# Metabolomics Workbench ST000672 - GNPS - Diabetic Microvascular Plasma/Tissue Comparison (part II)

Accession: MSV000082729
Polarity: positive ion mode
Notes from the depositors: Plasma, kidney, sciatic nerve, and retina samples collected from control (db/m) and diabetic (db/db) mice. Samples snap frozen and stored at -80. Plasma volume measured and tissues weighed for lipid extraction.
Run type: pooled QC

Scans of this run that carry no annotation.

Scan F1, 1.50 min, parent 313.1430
strong (>30%): 91.056 149.025 205.081 313.143
medium (5-30%): 84.079 214.121
weak (<5%): 121.027 296.186

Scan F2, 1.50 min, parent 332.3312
strong (>30%): 332.328
medium (5-30%): 91.054 119.089 149.057 212.241
weak (<5%): 60.090 88.111 92.060 100.114 142.085 149.027 160.083 207.036 214.250 254.906 255.136 290.152 297.239 297.247 315.148 315.228 315.250

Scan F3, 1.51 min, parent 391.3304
strong (>30%): 149.023 391.332
medium (5-30%): 167.034 279.158 318.245
weak (<5%): 57.072 71.087 113.131 123.117 261.136

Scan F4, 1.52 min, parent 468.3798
strong (>30%): 468.374
medium (5-30%): 283.174
weak (<5%): 85.028 89.061 133.081 451.346

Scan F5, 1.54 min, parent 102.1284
strong (>30%): 60.047 102.130
medium (5-30%): 60.084
weak (<5%): 57.073 58.067 74.101

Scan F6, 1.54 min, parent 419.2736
strong (>30%): 419.271
medium (5-30%): 88.110 149.029 340.935
weak (<5%): 84.081 155.007

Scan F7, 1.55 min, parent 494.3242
strong (>30%): 462.297 494.327
medium (5-30%): 216.065 290.282 308.298 353.262 353.278 388.262 444.286
weak (<5%): 184.074 198.051 333.167 477.275

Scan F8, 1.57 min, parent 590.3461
strong (>30%): 590.342
medium (5-30%): 88.112 493.402 510.435 573.409
weak (<5%): 102.125 273.217 486.143 503.226 510.463 529.140 573.238

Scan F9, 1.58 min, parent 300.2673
strong (>30%): 58.070 188.007 240.238 241.114 282.271 283.174 283.193 283.258
medium (5-30%): 55.057 84.082 88.111 100.073 123.117 151.147 177.113 221.233 283.156

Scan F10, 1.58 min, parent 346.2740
strong (>30%): 98.985 174.992 329.004 346.276
medium (5-30%): 176.992 251.002 252.998 329.234
weak (<5%): 121.102 129.069 135.082 175.148 181.014 185.136 268.176 311.183 328.288 329.050

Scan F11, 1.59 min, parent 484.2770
strong (>30%): 441.245
medium (5-30%): 145.992 343.279 343.301 423.220 441.223 441.272
weak (<5%): 88.110 341.295

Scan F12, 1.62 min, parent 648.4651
strong (>30%): 648.463
medium (5-30%): 305.244 631.454
weak (<5%): 89.057 121.065 133.093 177.111 184.072 261.215 265.152 518.241 524.148 551.457 588.237 631.430 631.513

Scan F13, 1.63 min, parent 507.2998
strong (>30%): 457.200 507.299
medium (5-30%): 104.105 184.069 339.306 485.775 496.340 496.357
weak (<5%): 148.024 182.017 339.276 339.294 431.186 475.203

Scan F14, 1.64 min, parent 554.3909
strong (>30%): 496.340
medium (5-30%): 184.073 478.328 554.393
weak (<5%): 104.107 413.303

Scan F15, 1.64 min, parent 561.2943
strong (>30%): 561.302
medium (5-30%): 59.063 440.193 462.290 501.246 544.378
weak (<5%): 162.956 305.254 360.204 439.201 440.220 502.232 543.380

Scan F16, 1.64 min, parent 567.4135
strong (>30%): 339.290 480.310 567.414
medium (5-30%): 88.112 340.298 480.337 507.207
weak (<5%): 149.131 429.320 451.197 462.299

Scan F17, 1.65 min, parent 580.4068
strong (>30%): 184.074 522.353
medium (5-30%): 504.346 520.255 580.412
weak (<5%): 340.289 457.199 459.211 518.261

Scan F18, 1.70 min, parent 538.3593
strong (>30%): 339.290 480.312 538.360
medium (5-30%): 59.063 521.309
weak (<5%): 147.064 184.074 200.085 265.259 281.056 283.173 326.969 328.971 397.298 457.197 462.308 478.190 497.281 505.103 518.260 518.288 521.135

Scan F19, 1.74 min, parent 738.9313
strong (>30%): 339.290 480.305 738.929
medium (5-30%): 308.291 340.297 419.266 457.201 462.303 481.310 580.222 598.231 611.219 617.225 678.235
weak (<5%): 475.188 496.354 522.343 537.179 555.184 616.259 642.497

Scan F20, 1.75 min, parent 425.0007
strong (>30%): 239.158 407.339 408.336
medium (5-30%): 133.088 239.139 264.252 338.210 338.285 408.245 408.300 408.356
weak (<5%): 101.108

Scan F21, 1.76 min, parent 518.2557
strong (>30%): 457.202 459.248 518.258
medium (5-30%): 104.108 313.278 321.211
weak (<5%): 136.932 146.979 161.965 192.959 415.225 475.216 516.670

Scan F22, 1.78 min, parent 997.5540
strong (>30%): 997.554
medium (5-30%): 518.321 875.452 893.464 936.500
weak (<5%): 457.197 459.247 480.315 518.246 518.266 544.337 580.212 598.214 611.208 641.257 813.491 911.461 918.480 936.451 954.476 954.519

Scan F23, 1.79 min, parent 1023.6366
strong (>30%): 544.336 1023.634
medium (5-30%): 485.263
weak (<5%): 522.358

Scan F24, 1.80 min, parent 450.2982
strong (>30%): 450.296
medium (5-30%): 278.287 296.295 432.284
weak (<5%): 59.062 85.030 88.113 376.259 391.272

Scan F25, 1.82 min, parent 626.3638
strong (>30%): 542.324 626.364
medium (5-30%): 188.094 485.256 572.333 590.342 608.361
weak (<5%): 122.062 134.059 152.071 220.037 276.073 464.318 524.302 544.336 544.363 554.334

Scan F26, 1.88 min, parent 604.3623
strong (>30%): 604.361
medium (5-30%): 88.113 543.188
weak (<5%): 457.208 460.272 483.230 487.276 488.305 492.234 507.228 507.431 515.169 518.281 524.454 541.240 542.236 544.218 544.305 546.256 546.364 569.416 602.464

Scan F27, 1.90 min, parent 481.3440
strong (>30%): 340.293 463.304
medium (5-30%): 309.299 339.288 420.258

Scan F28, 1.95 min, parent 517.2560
strong (>30%): 458.290 517.260
medium (5-30%): 104.112 105.107 119.087 334.293 374.939 397.161 414.267 420.390 443.243 456.201 456.966 457.174 457.216 457.282
weak (<5%): 161.023 328.285 383.190 413.275 415.195 456.941

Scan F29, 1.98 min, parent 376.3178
strong (>30%): 376.317
medium (5-30%): 98.977 256.967 316.006
weak (<5%): 88.111 209.125 255.970 256.117 257.966 271.166 274.929 341.310

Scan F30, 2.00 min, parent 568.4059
strong (>30%): 510.356
medium (5-30%): 184.074 492.347 568.409
weak (<5%): 104.108

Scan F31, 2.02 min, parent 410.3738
strong (>30%): 410.374
medium (5-30%): 59.064 132.140 149.024 375.260 393.309
weak (<5%): 88.111 88.125 221.080

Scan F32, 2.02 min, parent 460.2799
strong (>30%): 417.242 460.285
medium (5-30%): 176.992 399.225

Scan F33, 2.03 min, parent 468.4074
strong (>30%): 283.177 327.293 450.289
medium (5-30%): 88.113 89.061 133.086 177.109 296.311 327.277 415.321 425.353 450.320 451.368 468.409
weak (<5%): 62.063 155.009 433.315

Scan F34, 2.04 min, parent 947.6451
strong (>30%): 510.356
medium (5-30%): 947.657
weak (<5%): 492.346 532.323

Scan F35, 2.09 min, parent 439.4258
strong (>30%): 267.288 285.298 421.291
medium (5-30%): 88.114 155.011 266.285 284.296 365.265 422.271 422.357 439.423
weak (<5%): 319.196 327.290 335.185 376.321 396.261

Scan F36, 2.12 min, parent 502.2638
strong (>30%): 441.208 502.267
medium (5-30%): 443.240
weak (<5%): 161.964 319.279 332.108 339.285 443.255 443.280 459.223 459.241 459.252 500.696

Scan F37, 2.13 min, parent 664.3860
strong (>30%): 647.360 664.384
medium (5-30%): 295.118 517.217 535.227
weak (<5%): 105.069 219.176 259.174 265.100 295.147 527.317 573.282 591.294 647.399

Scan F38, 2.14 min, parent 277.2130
strong (>30%): 277.209
medium (5-30%): 98.977 157.021 235.189

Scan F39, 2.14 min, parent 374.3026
strong (>30%): 374.304
medium (5-30%): 296.200 339.254 357.226
weak (<5%): 93.074 295.196 296.213 321.237 339.291 356.215

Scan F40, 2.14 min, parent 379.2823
strong (>30%): 232.077 258.976 269.232 287.232 296.163 318.281
medium (5-30%): 93.067 100.115 119.088 181.062 214.960 227.184 235.157 250.082 250.092 256.967 279.246 280.093 297.202 343.306 361.271
weak (<5%): 175.089

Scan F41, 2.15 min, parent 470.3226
strong (>30%): 427.281 470.320
medium (5-30%): 161.019 329.305 347.311 409.272
weak (<5%): 267.278 338.310

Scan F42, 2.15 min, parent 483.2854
strong (>30%): 459.218 483.287
medium (5-30%): 240.230 310.311 342.310 441.205 464.320 466.378
weak (<5%): 104.101 118.920 192.953 364.987 441.232 446.302 459.258 461.765

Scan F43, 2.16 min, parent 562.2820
strong (>30%): 441.211 502.262
medium (5-30%): 562.281
weak (<5%): 161.964 179.971 379.267 484.261 502.310 503.253

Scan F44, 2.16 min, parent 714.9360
strong (>30%): 464.312
medium (5-30%): 292.294 310.310 441.206 441.229 446.301 459.216 465.318 502.254 564.214 595.210 655.422 714.926
weak (<5%): 292.305 292.328 293.308 390.261 613.231 625.272 638.254 655.448 656.280

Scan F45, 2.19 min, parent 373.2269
strong (>30%): 284.270 295.193
medium (5-30%): 283.256 295.215 313.199 313.322 338.272 355.205 355.224 356.105 356.120 356.282
weak (<5%): 246.232 247.173 271.943

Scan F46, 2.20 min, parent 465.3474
strong (>30%): 293.302 311.313 447.304
medium (5-30%): 292.301 310.312 391.279
weak (<5%): 173.020 463.835

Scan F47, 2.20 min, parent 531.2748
strong (>30%): 472.290 531.276
medium (5-30%): 119.081 119.089 229.124 274.275 275.278 471.274 471.301
weak (<5%): 104.114 133.064 274.289

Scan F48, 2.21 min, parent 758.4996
strong (>30%): 441.207 502.260 758.498
weak (<5%): 459.220

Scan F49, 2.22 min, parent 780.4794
strong (>30%): 719.426 780.478
medium (5-30%): 440.186 524.243 679.365
weak (<5%): 679.349 717.405 720.457 720.529 721.478 739.403

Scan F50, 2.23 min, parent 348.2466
strong (>30%): 331.000 348.250
medium (5-30%): 98.982 113.058 176.986 270.960 313.244
weak (<5%): 100.112 113.065 136.065 147.073 174.995 228.011 252.998 254.991 313.275 331.043

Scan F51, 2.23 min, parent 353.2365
strong (>30%): 295.193 353.234
medium (5-30%): 59.065 236.199 295.218 312.174 313.217
weak (<5%): 67.058 84.082 127.087 155.059 336.329

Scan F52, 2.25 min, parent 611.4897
strong (>30%): 295.195 551.435
medium (5-30%): 313.204 355.222 524.366
weak (<5%): 184.071 551.323 569.457

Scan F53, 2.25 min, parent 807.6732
strong (>30%): 295.197 551.432 807.671
medium (5-30%): 184.073 431.122 513.338 551.481 649.414 687.347 747.364 747.499
weak (<5%): 295.224 747.422

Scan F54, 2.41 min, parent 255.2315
strong (>30%): 84.081 125.040 126.104 149.134 194.957 237.148 255.231
medium (5-30%): 97.068 98.082 107.083 121.097 167.104 170.084 196.157 213.094 219.216 238.102

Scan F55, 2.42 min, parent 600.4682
strong (>30%): 600.466
medium (5-30%): 184.075 415.242 415.257 480.201
weak (<5%): 89.062 100.114 104.104 133.086 177.113 215.121 221.138 583.429

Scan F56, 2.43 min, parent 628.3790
strong (>30%): 544.340 628.383
medium (5-30%): 276.062 465.227 465.252 487.283 546.351 574.351 592.367 610.364 610.397 611.471
weak (<5%): 122.059 188.093 220.044 466.330 526.333

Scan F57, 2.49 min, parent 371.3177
strong (>30%): 59.064 326.307 371.315
medium (5-30%): 88.114 123.118 129.057 266.997 284.199 354.343 355.073
weak (<5%): 73.049 100.115 102.126 110.974 111.046 133.089 147.071 196.143 284.146 311.156 353.272 354.217

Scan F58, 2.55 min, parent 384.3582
strong (>30%): 59.062 88.115 100.114 163.108 227.125 255.120 288.936 297.235 349.019 367.275
medium (5-30%): 102.131 123.117 193.088 217.976 283.164 297.197 324.226 349.169 366.328 367.195 367.213 367.245

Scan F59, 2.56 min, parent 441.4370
strong (>30%): 321.209 441.443
medium (5-30%): 88.114 354.206 354.342 381.236 383.301 424.313
weak (<5%): 89.110 101.131 238.128 315.162 319.200 339.221 381.147 381.181 381.301 382.216 423.385 424.331

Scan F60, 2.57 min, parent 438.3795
strong (>30%): 169.027 239.154 421.273 421.351
medium (5-30%): 88.115 89.060 133.084 239.140 337.137
